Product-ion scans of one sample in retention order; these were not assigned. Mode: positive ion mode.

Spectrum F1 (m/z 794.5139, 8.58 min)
**>50%** 794.510
**5-20%** 791.833
**<5%** 103.037, 108.084, 115.075, 117.090, 123.040, 157.120, 175.131, 186.122, 197.075, 233.173, 389.247, 447.288, 637.372, 791.500, 792.166, 792.502

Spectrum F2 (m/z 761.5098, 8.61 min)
**>50%** 115.076, 117.091, 123.042, 147.066, 157.122, 175.132, 197.078, 209.078, 233.174, 419.222, 477.266, 535.312, 593.351, 651.389, 709.429, 757.977, 758.486, 758.993

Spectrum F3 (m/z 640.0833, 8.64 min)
**>50%** 640.078
**5-20%** 117.091, 123.042, 133.085, 137.056, 181.083, 197.078, 209.076, 237.107, 295.149, 637.387
**<5%** 175.133, 177.112, 193.084, 195.095, 341.153, 351.178, 525.282

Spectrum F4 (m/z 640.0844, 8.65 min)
**>50%** 640.079
**5-20%** 117.091, 123.042, 175.133, 255.119, 447.288
**<5%** 123.081, 133.085, 137.054, 181.083, 197.079, 209.078, 223.093, 271.114, 295.151, 323.145, 329.155, 563.370

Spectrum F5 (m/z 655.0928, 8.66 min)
**>50%** 655.089
**5-20%** 99.080, 115.075, 117.090, 123.041, 137.057, 175.132, 209.076, 313.195, 331.205, 389.250, 447.293, 505.332, 563.374, 621.421
**<5%** 195.101, 233.173, 341.157

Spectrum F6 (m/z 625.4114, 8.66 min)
**>50%** 622.026
**20-50%** 623.029
**5-20%** 540.005, 625.403
**<5%** 477.988, 558.015

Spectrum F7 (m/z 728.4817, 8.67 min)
**>50%** 728.476
**<5%** 99.080, 115.075, 117.090, 123.042, 137.057, 144.076, 175.132, 195.097, 197.076, 233.173, 253.105, 255.120, 306.277, 331.206, 447.253, 699.472, 699.976

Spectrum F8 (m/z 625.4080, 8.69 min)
**>50%** 622.024
**20-50%** 623.026
**5-20%** 540.002, 625.401
**<5%** 477.986, 558.013

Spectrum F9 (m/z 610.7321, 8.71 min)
**>50%** 610.724
**5-20%** 123.040, 133.084, 175.131, 181.082, 197.076, 447.290
**<5%** 87.043, 115.074, 117.090, 137.056, 177.110, 223.091, 251.121, 267.117, 295.147, 437.234, 553.313

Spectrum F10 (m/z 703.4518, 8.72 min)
**>50%** 703.447
**5-20%** 117.091, 123.041, 137.056, 181.082, 211.091, 255.118, 329.154, 699.970, 700.472
**<5%** 108.085, 133.087, 157.120, 197.076, 233.173, 237.105, 341.157, 701.476

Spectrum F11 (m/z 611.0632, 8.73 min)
**>50%** 611.059
**5-20%** 115.075, 117.090, 123.041, 137.055, 195.097, 197.076, 237.108, 389.252
**<5%** 133.084, 181.082, 209.078, 251.122, 253.102, 311.142, 393.201, 447.288, 505.330

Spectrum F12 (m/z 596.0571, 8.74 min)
**>50%** 596.049
**5-20%** 117.090, 181.082, 389.242, 393.205, 447.290, 505.328
**<5%** 87.043, 123.040, 193.082, 195.099, 223.093, 237.108, 255.118, 267.114, 313.196, 451.246, 567.326

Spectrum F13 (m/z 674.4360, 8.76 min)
**>50%** 674.432
**5-20%** 117.089, 123.039, 329.155, 670.947, 671.450
**<5%** 87.042, 133.086, 137.056, 175.132, 181.082, 197.077, 209.077, 255.119, 341.152, 369.183, 614.739, 671.740

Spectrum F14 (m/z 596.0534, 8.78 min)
**>50%** 596.048
**5-20%** 115.075, 117.091, 123.040, 137.055, 163.072, 181.080, 197.078, 209.076, 237.108, 389.245, 447.289
**<5%** 179.065, 223.090, 293.168, 329.152, 367.171, 593.321

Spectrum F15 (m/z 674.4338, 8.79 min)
**>50%** 674.431
**5-20%** 87.043, 115.074, 117.089, 123.040, 137.057, 157.121, 175.131, 197.075
**<5%** 97.064, 99.080, 133.086, 181.082, 195.098, 329.153, 447.285, 670.952, 672.421

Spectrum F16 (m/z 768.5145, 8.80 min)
**>50%** 766.820
**5-20%** 103.038, 115.074, 117.089, 133.084, 137.055, 161.078, 175.131, 197.077, 233.171, 433.239, 491.276, 549.317, 607.362, 665.404, 666.407, 723.439, 765.513

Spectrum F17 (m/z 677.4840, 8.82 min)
**>50%** 674.094, 674.430, 674.765
**20-50%** 675.097
**5-20%** 99.078, 108.084, 115.073, 117.090, 157.120, 175.130, 233.171, 675.431
**<5%** 87.043, 123.038, 137.055, 137.103, 197.077, 329.155

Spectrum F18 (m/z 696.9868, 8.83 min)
**>50%** 117.089, 175.131, 389.244, 447.287, 505.326, 563.365
**20-50%** 123.039, 133.085, 157.100, 157.119, 209.074, 233.171, 255.118, 313.199, 331.205, 461.269, 621.406, 679.451

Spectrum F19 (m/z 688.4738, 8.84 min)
**>50%** 117.089, 389.246, 447.285, 505.325, 563.368
**20-50%** 99.079, 115.074, 123.040, 157.099, 157.120, 175.129, 233.173, 313.195, 331.204, 371.234, 506.330, 621.409, 679.447

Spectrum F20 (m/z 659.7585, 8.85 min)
**>50%** 659.753
**5-20%** 117.089
**<5%** 99.080, 115.072, 123.040, 137.056, 175.131, 181.080, 195.099, 197.076, 237.105, 255.113, 313.193, 329.153, 447.290, 505.328, 563.367, 655.379

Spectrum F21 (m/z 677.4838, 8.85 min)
**>50%** 674.093, 674.430, 674.760
**20-50%** 675.095
**5-20%** 87.043, 99.080, 108.085, 115.074, 117.089, 123.040, 137.054, 157.121, 175.129, 197.076, 211.090, 233.171, 659.422, 675.430

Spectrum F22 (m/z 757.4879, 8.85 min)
**>50%** 757.488
**<5%** 99.080, 117.052, 117.089, 123.041, 157.101, 157.120, 175.130, 186.122, 195.096, 233.170, 255.116, 389.247, 447.285, 505.296, 728.484, 728.984, 737.799

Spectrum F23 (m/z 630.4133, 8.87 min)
**>50%** 117.090, 123.040, 175.130, 329.150, 447.282
**20-50%** 115.072, 133.084, 137.055, 181.079, 195.097, 197.076, 209.076, 255.117, 389.247, 437.229, 553.310, 628.392, 628.643

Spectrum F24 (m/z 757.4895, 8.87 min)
**>50%** 757.489
**<5%** 89.058, 99.080, 115.075, 117.090, 123.040, 137.054, 175.130, 181.081, 233.171, 331.205, 389.243, 419.252, 447.286, 505.323, 593.377, 728.493, 728.989

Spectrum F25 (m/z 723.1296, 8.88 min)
**>50%** 723.128
**<5%** 89.058, 117.089, 123.039, 133.083, 137.055, 157.120, 166.088, 175.131, 177.110, 197.073, 211.091, 237.107, 393.205, 663.765, 668.752, 720.472, 721.480

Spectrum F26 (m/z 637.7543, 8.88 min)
**>50%** 115.073, 117.089, 133.084, 209.077, 329.154, 389.248, 447.285, 505.332
**20-50%** 87.042, 123.039, 157.119, 181.081, 313.195, 375.211, 495.269, 563.367, 634.733, 635.399

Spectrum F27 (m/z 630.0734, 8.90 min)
**>50%** 630.070
**5-20%** 117.089, 123.039, 447.286, 628.391
**<5%** 115.075, 137.056, 175.131, 181.082, 255.113, 325.157, 329.154, 389.246, 393.201, 495.274, 505.329, 563.372, 625.369

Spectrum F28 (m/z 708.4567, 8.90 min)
**>50%** 708.454
**<5%** 99.080, 115.073, 117.090, 123.041, 133.085, 137.056, 175.131, 177.108, 193.081, 255.116, 329.153, 403.192, 433.257, 648.757, 653.416, 697.424, 706.455

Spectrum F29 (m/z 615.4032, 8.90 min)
**>50%** 615.395
**5-20%** 117.090, 123.040, 389.245
**<5%** 133.086, 137.057, 175.132, 177.110, 181.081, 195.098, 197.075, 237.109, 329.150, 349.181, 393.203, 447.286, 451.248, 505.322

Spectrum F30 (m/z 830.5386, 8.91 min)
**>50%** 830.536
**<5%** 99.079, 108.084, 117.089, 137.058, 137.104, 157.103, 157.120, 175.131, 186.122, 197.078, 233.173, 389.249, 447.290, 651.385, 709.429, 767.468, 825.506

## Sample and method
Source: Mus musculus
Mass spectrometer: maXis
Preparation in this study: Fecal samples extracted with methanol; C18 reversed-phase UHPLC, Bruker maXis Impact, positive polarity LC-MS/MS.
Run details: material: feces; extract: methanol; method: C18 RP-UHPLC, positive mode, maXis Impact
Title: SEED Mouse Fecal
